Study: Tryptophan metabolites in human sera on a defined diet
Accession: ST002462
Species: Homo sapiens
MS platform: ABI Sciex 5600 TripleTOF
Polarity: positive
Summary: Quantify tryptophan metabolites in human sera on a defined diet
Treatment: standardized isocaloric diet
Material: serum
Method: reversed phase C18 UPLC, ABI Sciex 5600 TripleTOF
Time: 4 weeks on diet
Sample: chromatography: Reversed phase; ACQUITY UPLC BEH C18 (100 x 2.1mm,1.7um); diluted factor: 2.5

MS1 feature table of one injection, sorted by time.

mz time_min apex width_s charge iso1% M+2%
112.085 6.63 6.8e1 44 - - -
124.049 6.63 6.7e1 57 - - -
133.940 6.63 6.1e1 18 - - -
55.011 6.67 2.7e2 41 - - -
138.000 6.67 6.7e1 44 - - -
127.972 6.67 6.4e1 16 - - -
56.015 6.67 4.5e1 51 - - -
156.119 6.67 4.2e1 14 - - -
95.057 6.67 3.9e1 18 - - -
223.118 6.75 4.7e2 18 - - -
199.052 6.75 2.1e2 16 - - -
109.075 6.75 1.2e2 18 - - -
151.042 6.75 1.1e2 9 - - -
230.126 6.75 8.0e1 25 - - -
86.066 6.75 5.2e1 37 - - -
83.055 6.75 4.8e1 18 - - -
235.193 6.79 2.6e2 14 - - -
201.133 6.79 1.9e2 9 - - -
209.101 6.83 1.1e2 57 - - -
169.138 6.83 6.3e1 21 - - -
149.106 6.86 2.9e2 32 - - -
119.096 6.86 2.1e2 18 - - -
209.138 6.86 1.5e2 23 - - -
200.094 6.86 1.4e2 41 - - -
74.942 6.86 6.5e1 23 - - -
267.149 6.90 4.4e2 23 - - -
137.108 6.90 3.2e2 18 - - -
195.119 6.90 3.0e2 16 - - -
249.136 6.90 1.8e2 23 - - -
125.997 6.94 9.0e1 34 - - -
126.975 6.98 3.4e2 25 - - -
193.103 6.98 2.9e2 16 - - -
229.164 6.98 2.7e2 28 - - -
251.212 6.98 2.3e2 18 - - -
111.089 6.98 2.1e2 14 - - -
213.133 6.98 1.8e2 16 - - -
159.979 6.98 1.7e2 48 - - -
125.070 6.98 1.2e2 18 - - -
191.125 6.98 8.8e1 71 - - -
225.983 6.98 8.6e1 25 - - -
179.087 6.98 8.2e1 28 - - -
140.000 6.98 6.6e1 25 - - -
108.053 6.98 6.4e1 44 - - -
96.052 6.98 6.0e1 76 - - -
184.903 6.98 5.3e1 18 - - -
99.956 6.98 5.3e1 23 - - -
67.027 6.98 5.1e1 18 - - -
79.005 6.98 5.0e1 30 - - -
201.975 6.98 4.6e1 23 - - -
273.196 7.05 4.0e2 23 - - -
97.972 7.05 3.1e2 21 - - -
199.114 7.05 2.5e2 23 - - -
310.235 7.05 2.3e2 16 - - -
149.058 7.05 1.9e2 16 - - -
108.089 7.05 1.7e2 44 - - -
235.117 7.05 1.1e2 14 - - -
279.149 7.05 8.6e1 14 - - -
206.100 7.05 8.1e1 16 - - -
70.996 7.05 7.4e1 25 - - -
275.920 7.05 7.3e1 23 - - -
107.958 7.05 6.8e1 28 - - -
128.079 7.05 6.7e1 18 - - -
281.166 7.05 6.4e1 18 - - -
171.014 7.05 6.0e1 30 - - -
74.065 7.05 5.6e1 44 - - -
295.185 7.05 4.9e1 18 - - -
87.050 7.05 3.7e1 18 - - -
219.197 7.09 3.0e2 78 - - -
190.951 7.09 2.6e2 39 - - -
336.167 7.09 2.3e2 7 - - -
234.006 7.09 2.0e2 21 - - -
153.141 7.09 1.9e2 14 - - -
234.114 7.09 1.8e2 16 - - -
138.992 7.09 1.7e2 14 - - -
167.933 7.09 1.7e2 18 - - -
161.027 7.09 1.6e2 16 - - -
101.972 7.09 1.5e2 46 - - -
110.969 7.09 1.4e2 32 - - -
353.358 7.09 1.4e2 87 - - -
361.225 7.09 1.3e2 14 - - -
145.967 7.09 1.3e2 44 - - -
187.080 7.09 1.2e2 32 - - -
169.104 7.09 1.1e2 23 - - -
154.101 7.09 1.1e2 11 - - -
130.097 7.09 1.1e2 37 - - -
182.101 7.09 1.0e2 21 - - -
135.128 7.09 9.9e1 21 - - -
195.140 7.09 9.7e1 25 - - -
200.090 7.09 9.3e1 28 - - -
113.068 7.09 9.1e1 14 - - -
123.108 7.09 8.5e1 23 - - -
135.091 7.09 8.5e1 16 - - -
211.115 7.09 7.9e1 14 - - -
81.944 7.09 7.3e1 37 - - -
120.093 7.09 5.9e1 23 - - -
185.003 7.09 5.3e1 16 - - -
129.984 7.09 4.0e1 25 - - -
391.274 7.13 4.6e2 11 1 26 -
235.015 7.13 2.1e2 9 - - -
188.087 7.13 2.0e2 21 - - -
369.288 7.13 1.9e2 14 - - -
69.998 7.13 1.5e2 124 - - -
386.322 7.13 1.4e2 9 - - -
91.511 7.13 6.2e1 37 - - -
319.164 7.17 5.6e2 9 - - -
253.129 7.17 2.1e2 11 - - -
252.185 7.17 1.8e2 18 - - -
126.981 7.17 1.5e2 30 - - -
207.122 7.17 1.4e2 30 - - -
140.999 7.17 1.2e2 32 - - -
104.016 7.17 1.1e2 21 - - -
161.109 7.17 7.0e1 18 - - -
218.952 7.17 6.5e1 28 - - -
133.941 7.17 6.4e1 28 - - -
163.126 7.17 5.6e1 57 - - -
134.072 7.21 4.0e2 14 - - -
183.122 7.21 1.2e2 21 - - -
212.153 7.21 3.8e1 21 - - -
73.950 7.25 1.1e2 177 - - -
146.073 7.25 7.3e1 12 - - -
255.187 7.28 2.1e2 16 - - -
189.108 7.28 8.4e1 23 - - -
269.165 7.36 5.8e2 7 - - -
317.229 7.36 5.0e2 9 1 19 -
351.193 7.36 3.1e2 28 - - -
295.246 7.36 1.9e2 9 - - -
219.162 7.36 1.6e2 11 - - -
209.139 7.36 1.0e2 16 - - -
158.132 7.36 1.0e2 71 - - -
291.153 7.36 1.0e2 18 - - -
305.189 7.36 9.8e1 14 - - -
210.136 7.36 6.8e1 23 - - -
266.202 7.36 5.3e1 11 - - -
139.019 7.40 5.2e2 11 - - -
55.057 7.40 1.4e2 14 - - -
184.118 7.40 6.4e1 11 - - -
372.146 7.40 5.0e1 21 - - -
151.089 7.44 3.0e2 9 - - -
281.085 7.44 2.7e2 9 - - -
123.091 7.44 2.2e2 28 - - -
245.107 7.44 8.6e1 16 - - -
221.103 7.48 3.1e2 9 - - -
167.086 7.48 1.5e2 14 - - -
435.308 7.51 3.9e2 23 - - -
179.125 7.51 3.9e2 9 - - -
83.055 7.51 3.3e2 11 - - -
355.116 7.51 2.7e2 18 - - -
301.180 7.51 2.4e2 14 - - -
87.949 7.51 7.1e1 60 - - -
55.012 7.55 2.4e2 14 - - -
151.126 7.55 2.1e2 18 - - -
155.097 7.55 7.2e1 16 - - -
205.144 7.55 6.1e1 21 - - -
413.320 7.59 5.2e2 11 - - -
257.159 7.59 4.3e2 14 - - -
111.090 7.59 3.9e2 21 - - -
226.164 7.59 2.5e2 12 - - -
207.121 7.59 2.4e2 16 - - -
84.051 7.59 1.9e2 18 - - -
93.077 7.59 1.7e2 30 - - -
139.088 7.59 1.7e2 21 - - -
177.070 7.59 1.2e2 18 - - -
113.043 7.59 1.0e2 53 - - -
181.140 7.59 9.5e1 25 - - -
187.114 7.63 4.4e2 9 - - -
245.141 7.63 2.2e2 18 - - -
123.128 7.63 2.1e2 16 - - -
372.140 7.63 2.0e2 23 - - -
81.076 7.63 1.8e2 28 - - -
133.113 7.63 1.7e2 16 - - -
223.155 7.63 1.7e2 32 - - -
279.125 7.63 1.5e2 48 - - -
211.155 7.63 1.5e2 21 - - -
371.358 7.63 1.3e2 41 - - -
177.104 7.63 1.1e2 14 - - -
251.193 7.63 8.3e1 14 - - -
95.092 7.67 1.7e2 11 - - -
139.124 7.71 4.7e2 18 - - -
114.100 7.71 2.7e2 25 - - -
137.108 7.71 2.5e2 14 - - -
124.097 7.71 2.2e2 53 - - -
91.061 7.71 2.0e2 30 - - -
183.120 7.71 8.1e1 41 - - -
132.114 7.71 6.3e1 41 - - -
115.974 7.74 5.5e2 32 - - -
341.131 7.74 5.4e2 16 - - -
352.351 7.74 5.1e2 23 - - -
145.943 7.74 5.0e2 37 - - -
128.963 7.74 4.5e2 32 - - -
186.975 7.74 3.7e2 37 - - -
84.965 7.74 3.2e2 34 - - -
208.964 7.74 3.2e2 53 - - -
265.173 7.74 3.1e2 16 - - -
97.973 7.74 3.0e2 34 - - -
141.104 7.74 2.7e2 16 - - -
186.240 7.74 2.6e2 11 - - -
236.964 7.74 2.5e2 57 - - -
157.980 7.74 2.3e2 11 - - -
98.991 7.74 2.2e2 21 - - -
156.980 7.74 2.2e2 60 - - -
220.203 7.74 2.2e2 74 - - -
132.077 7.74 2.1e2 11 - - -
110.969 7.74 2.0e2 16 - - -
161.027 7.74 1.7e2 11 - - -
105.079 7.74 1.7e2 18 - - -
165.144 7.74 1.4e2 14 - - -
160.112 7.74 1.4e2 18 - - -
253.131 7.74 1.3e2 21 - - -
103.963 7.74 1.2e2 18 - - -
239.260 7.74 1.1e2 21 - - -
133.941 7.74 8.4e1 30 - - -
90.952 7.74 7.8e1 21 - - -
189.111 7.74 7.5e1 11 - - -
85.947 7.74 7.4e1 48 - - -
163.127 7.74 7.0e1 16 - - -
142.099 7.74 4.6e1 25 - - -
183.096 7.78 1.7e2 16 - - -
125.975 7.78 7.0e1 21 - - -
172.010 7.78 5.9e1 11 - - -
253.171 7.86 3.2e2 16 - - -
479.340 7.86 3.2e2 12 - - -
239.151 7.86 2.7e2 9 1 23 -
279.150 7.86 1.8e2 44 - - -
234.006 7.86 1.4e2 46 - - -
197.105 7.86 1.3e2 18 - - -
167.087 7.86 1.2e2 21 - - -
135.956 7.86 9.4e1 14 - - -
126.066 7.86 9.0e1 55 - - -
193.104 7.86 8.1e1 25 - - -
171.097 7.86 6.9e1 21 - - -
138.140 7.86 5.2e1 16 - - -
157.137 7.90 4.5e2 7 - - -
391.328 7.90 3.6e2 11 - - -
121.112 7.90 3.5e2 9 - - -
235.120 7.90 1.9e2 7 - - -
474.385 7.90 1.3e2 7 - - -
223.118 7.90 1.2e2 14 - - -
136.124 7.90 1.2e2 60 - - -
325.200 7.90 1.2e2 16 - - -
172.150 7.90 9.7e1 23 - - -
111.126 7.90 9.1e1 21 - - -
359.248 7.90 7.9e1 16 - - -
133.040 7.90 4.5e1 23 - - -
124.976 7.94 5.8e2 53 - - -
227.149 7.94 5.0e2 9 - - -
251.152 7.94 4.7e2 14 - - -
371.143 7.94 3.9e2 14 - - -
312.250 7.94 3.3e2 7 - - -
209.136 7.94 2.9e2 9 - - -
165.107 7.94 2.5e2 11 - - -
235.193 7.94 2.4e2 12 - - -
236.194 7.94 2.3e2 14 - - -
241.277 7.94 2.1e2 23 - - -
225.282 7.94 1.8e2 25 - - -
253.207 7.94 1.8e2 14 - - -
249.138 7.94 1.8e2 14 - - -
295.184 7.94 1.8e2 39 - - -
219.123 7.94 1.6e2 25 - - -
351.344 7.94 1.6e2 14 - - -
122.975 7.94 1.5e2 71 - - -
225.982 7.94 1.5e2 18 - - -
150.142 7.94 1.4e2 18 - - -
172.993 7.94 1.4e2 9 - - -
228.154 7.94 1.4e2 23 - - -
135.056 7.94 1.4e2 9 - - -
302.175 7.94 1.3e2 7 - - -
61.011 7.94 1.2e2 53 - - -
123.110 7.94 1.2e2 25 - - -
191.126 7.94 1.2e2 32 - - -
307.186 7.94 1.1e2 14 - - -
301.155 7.94 1.1e2 21 - - -
182.978 7.94 1.1e2 16 - - -
221.177 7.94 1.1e2 44 - - -
100.938 7.94 9.9e1 18 - - -
115.949 7.94 9.7e1 37 - - -
99.956 7.94 9.0e1 25 - - -
143.047 7.94 7.6e1 34 - - -
98.067 7.94 6.2e1 14 - - -
126.974 7.97 3.5e2 39 - - -
100.964 7.97 2.1e2 25 - - -
250.205 7.97 9.8e1 25 - - -
116.983 7.97 9.6e1 32 - - -
228.220 7.97 8.4e1 18 - - -
258.915 7.97 7.0e1 21 - - -
107.959 7.97 5.7e1 55 - - -
56.015 7.97 4.6e1 30 - - -
241.130 8.01 2.1e2 16 1 27 -
132.015 8.01 1.2e2 21 - - -
207.196 8.01 1.0e2 25 - - -
168.086 8.01 4.9e1 18 - - -
109.110 8.05 5.3e2 9 - - -
233.103 8.05 3.4e2 14 - - -
241.166 8.05 3.4e2 9 - - -
149.074 8.05 1.7e2 12 - - -
90.514 8.05 1.2e2 108 - - -
375.240 8.05 9.8e1 21 - - -
196.933 8.05 5.1e1 34 - - -
171.165 8.09 1.2e2 21 - - -
405.293 8.13 6.0e2 21 - - -
151.089 8.13 4.5e2 11 - - -
213.132 8.13 3.5e2 11 - - -
305.192 8.13 2.0e2 28 - - -
209.101 8.13 2.0e2 28 - - -
56.052 8.13 1.4e2 32 - - -
181.141 8.13 1.3e2 18 - - -
255.151 8.13 1.1e2 23 - - -
323.182 8.13 7.5e1 23 - - -
100.084 8.13 7.4e1 51 - - -
128.082 8.13 7.2e1 25 - - -
235.156 8.13 6.8e1 39 - - -
197.102 8.13 6.7e1 14 - - -
109.074 8.13 6.7e1 18 - - -
67.031 8.13 6.7e1 28 - - -
85.001 8.13 5.9e1 34 - - -
283.182 8.20 2.4e2 18 - - -
139.087 8.20 1.6e2 16 - - -
138.991 8.20 8.6e1 23 - - -
74.065 8.20 7.2e1 67 - - -
99.051 8.20 6.4e1 37 - - -
281.165 8.24 4.3e2 16 - - -
135.128 8.24 3.5e2 11 - - -
221.140 8.24 3.2e2 30 - - -
130.061 8.24 3.0e2 14 - - -
179.123 8.24 2.9e2 11 - - -
138.067 8.24 2.3e2 14 - - -
133.114 8.24 2.1e2 16 - - -
140.082 8.24 2.0e2 28 - - -
222.171 8.24 1.9e2 16 - - -
157.099 8.24 1.9e2 11 - - -
327.218 8.24 1.7e2 37 - - -
129.080 8.24 1.7e2 44 - - -
125.997 8.24 1.4e2 28 - - -
179.088 8.24 1.4e2 30 - - -
158.017 8.24 1.3e2 37 - - -
105.077 8.24 1.1e2 9 - - -
154.103 8.24 7.9e1 30 - - -
122.092 8.24 7.1e1 25 - - -
269.204 8.28 5.2e2 14 - - -
213.168 8.28 7.4e1 23 - - -
121.111 8.36 5.5e2 9 - - -
299.172 8.36 5.0e2 21 - - -
207.158 8.36 1.7e2 14 - - -
140.000 8.36 6.8e1 34 - - -
278.202 8.40 4.1e2 7 - - -
249.136 8.40 3.9e2 14 - - -
191.124 8.40 1.8e2 18 - - -
207.123 8.40 1.5e2 30 - - -
155.017 8.40 1.2e2 14 - - -
279.123 8.40 1.1e2 11 - - -
167.933 8.40 1.0e2 16 - - -
256.218 8.40 1.0e2 14 - - -
161.113 8.40 7.6e1 28 - - -
183.095 8.40 6.2e1 11 - - -
215.147 8.43 1.8e2 21 - - -
99.976 8.43 1.6e2 18 - - -
150.141 8.43 9.0e1 16 - - -
123.127 8.43 8.1e1 16 - - -
121.039 8.43 8.0e1 21 - - -
163.127 8.43 7.1e1 14 - - -
82.019 8.43 4.6e1 14 - - -
124.975 8.47 5.5e2 16 - - -
98.969 8.47 4.9e2 16 - - -
365.280 8.47 3.4e2 11 - - -
194.136 8.47 2.9e2 11 - - -
255.149 8.47 2.6e2 7 - - -
427.340 8.47 2.2e2 16 - - -
128.981 8.47 1.7e2 23 - - -
157.981 8.47 1.6e2 21 - - -
233.140 8.47 1.5e2 41 - - -
141.001 8.47 1.4e2 14 - - -
94.973 8.47 1.4e2 14 - - -
157.100 8.47 1.3e2 16 - - -
168.119 8.47 1.3e2 21 - - -
181.105 8.47 1.3e2 21 - - -
131.980 8.47 1.3e2 16 - - -
103.963 8.47 1.2e2 11 - - -
104.017 8.47 1.2e2 30 - - -
184.902 8.47 1.2e2 9 - - -
90.953 8.47 8.9e1 16 - - -
110.019 8.47 8.5e1 23 - - -
265.171 8.47 7.5e1 23 - - -
166.103 8.47 7.0e1 11 - - -
219.159 8.47 6.9e1 25 - - -
144.010 8.47 3.7e1 9 - - -
251.152 8.51 3.5e2 12 - - -
352.352 8.51 2.7e2 25 - - -
128.963 8.51 2.2e2 18 - - -
111.090 8.51 1.9e2 9 - - -
108.090 8.51 1.8e2 16 - - -
143.101 8.51 1.8e2 16 - - -
139.088 8.51 1.7e2 9 - - -
305.186 8.51 1.2e2 18 - - -
311.184 8.51 9.8e1 28 - - -
119.096 8.51 9.5e1 18 - - -
195.139 8.51 8.4e1 11 - - -
336.167 8.51 8.2e1 14 - - -
463.307 8.51 8.1e1 18 - - -
172.994 8.51 8.0e1 14 - - -
237.174 8.51 7.7e1 30 - - -
147.095 8.51 4.6e1 18 - - -
